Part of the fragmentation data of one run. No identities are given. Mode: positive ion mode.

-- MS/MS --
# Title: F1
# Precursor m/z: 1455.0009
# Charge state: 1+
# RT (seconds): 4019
576.7283 282, 577.6948 308, 604.7457 359,
605.7963 366, 606.7590 221, 849.7625 227,
850.7551 638, 851.6890 958, 852.7325 697,
853.7877 254, 878.7451 729, 879.7877 1000,
880.7404 804, 881.8131 235

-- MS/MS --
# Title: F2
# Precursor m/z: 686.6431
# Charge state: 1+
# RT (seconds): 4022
429.2380 104, 430.2576 119, 431.1924 311,
523.7485 63, 531.5165 56, 626.7071 93,
627.8386 121, 628.7961 172, 629.8240 58,
651.7924 122, 654.8913 62, 667.8776 358,
668.9293 1000, 669.8422 291

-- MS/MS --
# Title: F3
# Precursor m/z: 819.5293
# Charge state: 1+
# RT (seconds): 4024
184.1941 221, 322.1383 303, 445.6533 1000,
606.9481 45, 632.8779 56, 633.9313 121,
634.8379 388, 721.9407 51, 759.6271 106,
762.0251 47, 764.0391 60, 801.0796 497,
802.1132 559, 802.8818 391

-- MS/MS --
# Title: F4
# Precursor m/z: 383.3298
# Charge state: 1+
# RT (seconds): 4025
95.1143 534, 121.1484 496, 123.1429 532,
145.0263 603, 157.8683 613, 184.9296 708,
217.9661 431, 295.6906 554, 297.8221 838,
322.7101 577, 341.4141 1000, 356.8354 470

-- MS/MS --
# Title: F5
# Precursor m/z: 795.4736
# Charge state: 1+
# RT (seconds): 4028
340.1605 192, 420.7827 87, 654.8759 51,
665.0294 67, 669.7607 54, 711.6965 84,
735.4675 110, 736.7201 92, 739.0312 147,
739.8401 571, 763.9865 52, 777.1184 379,
777.9952 1000, 778.6931 406

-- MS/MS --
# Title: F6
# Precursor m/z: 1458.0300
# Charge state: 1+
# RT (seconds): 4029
579.7898 516, 605.6786 401, 850.8739 531,
851.6194 653, 853.1108 702, 853.8441 953,
855.9148 471, 871.7542 471, 879.6205 676,
880.7646 568, 881.8406 1000, 882.7404 855,
1439.7582 660, 1440.5865 663

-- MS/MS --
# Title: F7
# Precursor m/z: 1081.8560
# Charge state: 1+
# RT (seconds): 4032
315.1799 146, 479.3929 176, 506.5526 274,
520.6292 265, 603.7788 184, 604.8115 260,
781.6029 350, 969.2026 143, 1022.4354 139,
1024.2036 150, 1049.1808 454, 1050.2394 524,
1063.2122 527, 1064.3031 1000

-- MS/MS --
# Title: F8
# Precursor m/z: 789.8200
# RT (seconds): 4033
184.1304 860, 185.1606 141, 392.4706 99,
518.6708 104, 546.6433 218, 574.8223 92,
604.7275 744, 729.9272 147, 733.7693 128,
754.0149 104, 754.9359 92, 771.0541 500,
771.9908 1000, 772.8958 449

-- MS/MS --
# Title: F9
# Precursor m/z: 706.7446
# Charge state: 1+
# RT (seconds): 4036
95.0858 27, 97.1014 21, 109.1013 25,
184.0733 1000, 398.4005 22, 688.6887 31,
706.7440 241

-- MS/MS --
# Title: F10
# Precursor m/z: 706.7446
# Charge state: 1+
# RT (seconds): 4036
184.1275 213, 184.9943 33, 422.6875 27,
580.6608 36, 644.0728 26, 646.8527 57,
648.9537 161, 649.9994 27, 650.9293 41,
671.0941 48, 671.9484 35, 687.9745 218,
688.9348 1000, 689.9000 318

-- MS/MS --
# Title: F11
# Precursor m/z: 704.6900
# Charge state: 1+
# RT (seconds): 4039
184.1919 47, 365.4118 38, 644.8710 32,
646.8733 24, 647.8226 21, 648.8745 21,
668.9535 31, 685.9452 82, 686.9238 1000,
687.8524 59

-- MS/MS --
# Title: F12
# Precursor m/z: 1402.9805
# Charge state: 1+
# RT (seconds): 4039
551.8082 257, 579.8455 324, 744.2653 244,
744.9314 248, 800.8502 263, 815.7607 289,
825.8711 1000, 826.9795 387, 842.1719 378,
853.8535 552, 1332.9884 361, 1345.0662 319,
1384.5286 409, 1385.4038 418

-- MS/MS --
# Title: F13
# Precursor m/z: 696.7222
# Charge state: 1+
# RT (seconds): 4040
425.4950 54, 436.6579 40, 496.6617 29,
550.7907 30, 636.8817 36, 639.7856 29,
640.7581 41, 650.8951 48, 660.8896 53,
661.8617 58, 662.9806 77, 677.9549 210,
678.9242 1000, 679.7590 106

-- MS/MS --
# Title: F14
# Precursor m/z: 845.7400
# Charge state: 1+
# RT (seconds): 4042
184.1147 1000, 184.9849 77, 185.9297 39,
589.5481 31, 591.1778 23, 659.9104 49,
660.8391 494, 705.0074 99, 786.0765 41,
787.9999 34, 827.0968 93, 828.0472 416

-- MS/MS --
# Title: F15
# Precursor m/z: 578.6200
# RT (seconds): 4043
265.3322 209, 266.3208 102, 321.3957 83,
480.6970 402, 503.7306 54, 518.7776 56,
519.7860 55, 520.7820 106, 521.6635 89,
535.7871 73, 543.8589 101, 559.7485 464,
560.7834 1000, 561.8222 345

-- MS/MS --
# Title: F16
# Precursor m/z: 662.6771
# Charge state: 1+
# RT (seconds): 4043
266.3276 34, 631.8703 60, 632.9041 124,
642.9525 25, 643.9208 457, 644.8842 1000,
645.7982 39

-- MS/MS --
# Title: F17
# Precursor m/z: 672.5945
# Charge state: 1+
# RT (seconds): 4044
150.0392 97, 285.0876 134, 330.3883 41,
402.4090 292, 420.4274 1000, 539.7805 121,
540.7904 333, 541.7730 109, 554.7968 51,
608.8640 173, 609.8284 69, 653.8724 196,
654.8354 241, 655.8796 135

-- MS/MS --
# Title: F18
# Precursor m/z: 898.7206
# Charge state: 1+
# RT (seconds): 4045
184.1355 1000, 604.8643 69, 615.7507 233,
616.7461 299, 634.7415 58, 641.8086 87,
713.9204 151, 838.3613 83, 839.1267 67,
841.0665 132, 862.2516 54, 880.1176 483,
881.1478 639, 882.0723 112

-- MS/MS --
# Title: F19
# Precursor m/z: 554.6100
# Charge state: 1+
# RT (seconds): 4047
282.3161 35, 283.3196 41, 296.3318 756,
297.3351 1000, 298.3384 130, 300.3264 91,
301.3298 116, 535.6016 408, 536.6055 120,
554.6152 981

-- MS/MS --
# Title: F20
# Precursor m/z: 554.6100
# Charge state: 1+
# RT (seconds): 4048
536.0034 1000, 536.9127 46

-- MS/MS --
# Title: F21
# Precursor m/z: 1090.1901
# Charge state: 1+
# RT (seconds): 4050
296.3306 57, 538.5913 1000, 539.5947 299,
552.6071 989, 553.6104 296

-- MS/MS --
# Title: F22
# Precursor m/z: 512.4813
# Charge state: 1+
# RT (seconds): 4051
497.6611 1000

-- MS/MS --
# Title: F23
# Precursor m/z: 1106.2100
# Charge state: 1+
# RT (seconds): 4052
296.3308 34, 297.3341 26, 535.5979 21,
552.6069 512, 553.6105 1000, 554.6137 511

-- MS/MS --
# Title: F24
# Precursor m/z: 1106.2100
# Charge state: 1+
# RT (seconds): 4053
552.8901 505, 553.8680 1000, 554.8334 486,
555.5411 30

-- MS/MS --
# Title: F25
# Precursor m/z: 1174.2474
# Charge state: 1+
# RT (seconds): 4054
267.2680 758, 295.3004 35, 296.3312 71,
300.3242 62, 323.3304 709, 356.3927 39,
510.3283 29, 552.6074 1000, 622.6974 728,
726.5643 31, 748.5888 36, 784.2618 33,
980.2972 29, 1160.0760 32

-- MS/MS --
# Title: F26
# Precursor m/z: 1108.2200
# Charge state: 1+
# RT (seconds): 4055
297.3344 39, 552.6072 161, 553.6105 676,
554.6140 1000, 555.6175 703, 556.6187 159

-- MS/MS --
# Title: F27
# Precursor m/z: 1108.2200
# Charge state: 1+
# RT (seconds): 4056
552.8545 165, 553.8942 663, 554.8573 1000,
555.8280 670, 556.8290 165

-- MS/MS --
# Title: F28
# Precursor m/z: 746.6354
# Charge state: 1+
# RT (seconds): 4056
184.1354 74, 552.7964 1000, 553.7556 24,
605.7656 190, 728.0046 26, 728.9828 96

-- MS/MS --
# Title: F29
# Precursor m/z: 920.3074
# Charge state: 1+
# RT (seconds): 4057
149.0449 662, 167.0555 267, 207.0320 28,
209.0116 52, 221.0842 873, 225.0429 1000,
227.0219 70, 239.0948 567, 281.0511 268,
285.0098 88, 295.1030 80, 299.0618 505,
355.0695 75, 359.0284 43

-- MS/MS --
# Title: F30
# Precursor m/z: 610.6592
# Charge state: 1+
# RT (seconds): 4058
149.0446 217, 221.0838 293, 239.0952 145,
281.0505 139, 285.0094 444, 296.3301 110,
297.3335 107, 299.0609 276, 353.3965 181,
355.0699 1000, 356.0709 180, 415.0348 142,
418.9941 100, 591.6667 203

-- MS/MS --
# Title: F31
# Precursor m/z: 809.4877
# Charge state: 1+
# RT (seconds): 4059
333.6971 49, 340.1061 759, 434.2648 82,
502.6986 36, 625.9635 42, 684.9082 45,
686.0468 36, 721.2214 35, 750.0684 51,
750.7284 59, 753.8158 59, 790.6678 168,
791.8529 445, 792.6381 1000

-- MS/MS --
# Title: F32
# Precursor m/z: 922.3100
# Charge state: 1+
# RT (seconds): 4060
149.0448 132, 167.0555 49, 221.0840 197,
222.0849 40, 223.0812 36, 225.0427 183,
226.0425 40, 239.0947 129, 240.0958 30,
281.0505 47, 295.1030 29, 299.0618 86,
370.4048 80, 552.6072 1000

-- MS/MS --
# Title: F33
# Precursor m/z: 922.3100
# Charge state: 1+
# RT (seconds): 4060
207.0687 34, 221.1460 92, 222.1583 28,
281.1380 49, 295.1955 107, 296.1876 38,
297.1649 40, 369.2216 122, 370.3030 95,
371.2351 65, 552.8148 1000, 553.9513 46,
904.1285 28, 905.6809 36

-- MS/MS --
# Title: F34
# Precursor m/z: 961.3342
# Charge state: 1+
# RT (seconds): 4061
577.8822 154, 603.8939 82, 605.8494 80,
641.7426 77, 902.0847 123, 903.2642 86,
908.1317 81, 910.0917 375, 925.5149 159,
926.1985 499, 927.1141 267, 943.2000 570,
944.0680 1000, 945.1719 622

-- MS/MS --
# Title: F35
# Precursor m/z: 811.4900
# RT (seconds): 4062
340.2560 101, 341.1752 91, 342.0867 53,
418.6749 226, 435.0208 151, 435.6935 617,
437.6551 1000, 552.8785 39, 751.8611 46,
752.8984 78, 768.9543 48, 793.3149 117,
794.1844 334, 794.8207 433

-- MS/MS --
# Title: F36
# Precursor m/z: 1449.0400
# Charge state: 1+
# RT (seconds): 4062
845.7195 400, 846.6331 383, 848.7638 549,
853.8483 353, 854.7443 529, 855.7383 676,
871.8640 243, 872.7130 346, 873.8511 1000,
874.8022 301, 875.8079 367, 876.9691 244,
899.8732 391, 1234.9017 289

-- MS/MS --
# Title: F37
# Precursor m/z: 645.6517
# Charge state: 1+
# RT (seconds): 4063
323.3885 59, 477.6856 116, 491.6972 105,
505.6630 103, 519.6757 103, 533.7344 77,
547.7855 74, 561.7893 102, 575.7763 67,
587.6994 58, 589.8126 61, 609.8123 91,
626.9990 45, 627.8806 1000

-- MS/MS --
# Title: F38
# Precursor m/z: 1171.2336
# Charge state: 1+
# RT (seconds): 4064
542.6934 335, 558.7528 520, 560.6782 192,
568.5875 1000, 584.5621 244, 586.5768 181,
610.6064 332, 619.9525 244, 749.7654 221,
802.8635 234, 919.9039 262, 1111.3187 381,
1153.2003 922, 1154.4728 349

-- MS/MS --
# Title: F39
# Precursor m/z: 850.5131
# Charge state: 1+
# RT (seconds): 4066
550.7925 288, 551.6040 114, 576.7025 1000,
625.9890 135, 790.1000 103, 791.0197 242,
791.8318 320, 793.4404 125, 794.0845 125,
794.8401 444, 808.1488 179, 832.0735 636,
833.0653 694, 834.0308 244

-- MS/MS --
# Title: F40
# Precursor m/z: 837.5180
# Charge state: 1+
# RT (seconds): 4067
552.8379 131, 654.8623 49, 697.9856 35,
725.8074 73, 778.0004 156, 778.8826 1000,
780.8964 35, 781.9440 755, 793.9552 80,
794.8694 109, 806.1428 45, 819.0537 170,
820.0725 407, 821.0183 92

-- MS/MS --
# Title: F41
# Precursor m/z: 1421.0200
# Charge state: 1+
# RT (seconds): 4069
712.7012 302, 809.1599 173, 835.0299 292,
846.8680 257, 849.7952 168, 855.0701 367,
864.3484 264, 1224.2991 209, 1237.6973 255,
1259.4700 258, 1361.7972 371, 1375.4503 268,
1402.8121 191, 1403.6334 1000

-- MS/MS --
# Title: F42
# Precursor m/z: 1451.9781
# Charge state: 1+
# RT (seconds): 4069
575.7101 358, 576.7368 28, 601.7384 27,
602.7933 21, 603.7576 350, 831.7407 51,
849.6730 1000, 850.6965 65, 851.7307 33,
859.8010 40, 875.7551 63, 876.7819 86,
877.7572 991, 878.7688 24

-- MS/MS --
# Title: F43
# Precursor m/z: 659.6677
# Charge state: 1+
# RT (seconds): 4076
281.3303 74, 337.3367 78, 365.4067 104,
477.7006 76, 505.7673 68, 533.7423 66,
561.6687 66, 601.7920 96, 603.8782 87,
613.9508 68, 623.9371 90, 641.1049 62,
641.8589 1000, 642.8010 89

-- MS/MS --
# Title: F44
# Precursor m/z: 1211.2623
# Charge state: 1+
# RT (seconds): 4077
607.7480 189, 609.7523 1000, 624.7867 184,
625.6122 643, 635.6045 292, 637.6667 255,
650.7053 298, 651.7596 322, 679.7987 154,
874.0229 359, 948.2605 220, 972.0153 241,
1152.4763 179, 1194.4644 705

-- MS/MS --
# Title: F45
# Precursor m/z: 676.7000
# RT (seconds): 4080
616.9188 34, 618.8864 59, 620.8920 68,
623.9673 27, 630.9842 45, 641.0425 45,
641.9022 109, 644.0660 32, 645.0261 82,
646.9968 56, 649.1022 79, 657.8350 220,
658.9387 1000, 659.9116 989

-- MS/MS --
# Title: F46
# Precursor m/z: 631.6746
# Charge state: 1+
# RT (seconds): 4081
151.1384 38, 193.2208 38, 518.8248 45,
519.7393 47, 571.7562 49, 573.7026 60,
575.7731 37, 589.8830 42, 595.9357 48,
599.8765 86, 603.8947 40, 613.0364 105,
613.8824 1000, 614.8114 68

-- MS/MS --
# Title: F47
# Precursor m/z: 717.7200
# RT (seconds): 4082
383.4342 48, 576.7258 116, 643.8904 46,
657.9376 59, 658.8182 42, 659.8651 50,
660.8633 106, 661.8047 277, 671.9165 141,
681.9362 83, 685.9746 42, 698.9303 266,
699.9371 1000, 700.9519 89

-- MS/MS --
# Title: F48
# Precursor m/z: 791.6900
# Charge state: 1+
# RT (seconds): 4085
491.5830 81, 519.6820 522, 520.6481 1000,
521.6229 80, 546.7698 72, 547.7098 364,
548.6835 872, 573.7630 97, 574.7074 308,
576.7087 126, 602.7534 80, 606.8055 477,
774.0868 131, 774.9250 615

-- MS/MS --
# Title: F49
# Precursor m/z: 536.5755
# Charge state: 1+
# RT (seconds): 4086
297.3349 39, 536.5698 1000

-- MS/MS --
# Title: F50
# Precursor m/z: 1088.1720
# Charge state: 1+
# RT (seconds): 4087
224.7505 52, 388.3935 150, 435.9814 54,
473.3543 89, 501.3812 1000, 502.3837 75,
529.4130 63, 535.5937 89, 536.5752 353,
538.5901 58, 552.6055 265, 552.9774 57,
1042.5935 52, 1043.9114 53

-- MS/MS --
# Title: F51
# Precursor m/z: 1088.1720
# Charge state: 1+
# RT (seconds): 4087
473.5385 95, 500.6535 94, 501.5791 1000,
502.5957 168, 503.6118 88, 527.5942 127,
529.6586 133, 536.7299 352, 552.8777 540,
749.0323 88, 765.7581 131, 948.0598 190,
1046.2191 93, 1070.3086 193

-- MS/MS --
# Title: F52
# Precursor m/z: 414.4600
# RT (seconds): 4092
254.3001 42, 338.6916 24, 353.7949 24,
359.1664 1000, 396.3509 96

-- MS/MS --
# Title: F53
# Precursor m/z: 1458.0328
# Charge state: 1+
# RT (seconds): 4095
577.7906 335, 578.7493 442, 579.7946 322,
605.8603 338, 851.6361 953, 852.9025 1000,
853.9459 749, 877.8864 366, 878.9114 347,
879.7935 335, 880.8387 588, 881.8213 505,
1439.6968 418, 1440.6805 698

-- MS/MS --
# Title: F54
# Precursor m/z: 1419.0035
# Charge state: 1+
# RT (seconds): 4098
806.8335 731, 815.9705 474, 825.7960 435,
827.8557 450, 842.9636 401, 843.7440 1000,
844.7448 776, 853.6196 491, 1246.3003 399,
1278.4119 428, 1287.0328 418, 1358.5170 487,
1400.8479 631, 1401.5768 999

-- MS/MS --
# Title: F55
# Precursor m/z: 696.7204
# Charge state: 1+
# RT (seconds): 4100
426.6751 1000, 454.6682 36, 579.8212 69,
608.9407 33, 631.9327 39, 638.8676 49,
639.8439 55, 640.7801 32, 661.0146 57,
661.9381 47, 662.9423 115, 677.9436 181,
678.9177 896, 679.9110 124

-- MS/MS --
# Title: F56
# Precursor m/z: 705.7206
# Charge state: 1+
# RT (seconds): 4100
184.0508 98, 579.6171 37, 645.8182 56,
646.8024 48, 647.8848 60, 648.8478 38,
649.7346 50, 669.9365 127, 673.0212 42,
673.8732 40, 677.9095 45, 686.9542 351,
687.9344 1000, 688.8780 182

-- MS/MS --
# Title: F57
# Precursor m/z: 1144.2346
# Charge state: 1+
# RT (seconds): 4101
530.6288 56, 541.6348 89, 552.9189 229,
556.4710 50, 557.6173 165, 566.8573 94,
578.9229 59, 583.7271 84, 585.6648 112,
592.8314 1000, 1084.1921 67, 1112.2488 61,
1126.2769 212, 1144.2480 496

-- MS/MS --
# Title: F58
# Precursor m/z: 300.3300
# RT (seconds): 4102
129.1616 486, 184.1387 815, 196.9699 459,
222.2704 494, 241.2987 283, 243.2197 487,
258.2904 1000

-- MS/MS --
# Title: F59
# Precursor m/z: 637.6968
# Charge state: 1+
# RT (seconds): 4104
577.7841 47, 579.6462 26, 581.6884 134,
584.8774 24, 590.8088 36, 591.8546 59,
595.8253 40, 602.8429 75, 605.7534 35,
607.9360 76, 609.9570 71, 618.9143 139,
619.8527 1000, 620.7620 238

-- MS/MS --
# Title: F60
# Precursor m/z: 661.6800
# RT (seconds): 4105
479.7631 21, 577.8713 32, 585.8867 26,
601.8801 46, 602.9821 26, 603.8914 50,
604.9092 36, 605.7924 194, 615.9603 20,
619.8492 46, 625.8873 216, 642.9545 112,
643.9219 1000, 644.8760 62

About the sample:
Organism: Homo sapiens
Mass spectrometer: LTQ Orbitrap Velos
Sample: method: lipidomics LC-MS/MS positive mode, HSS T3 column, LTQ Orbitrap Velos; time: 24 h; material: primary human airway epithelial cells; treatment: mock infection
Data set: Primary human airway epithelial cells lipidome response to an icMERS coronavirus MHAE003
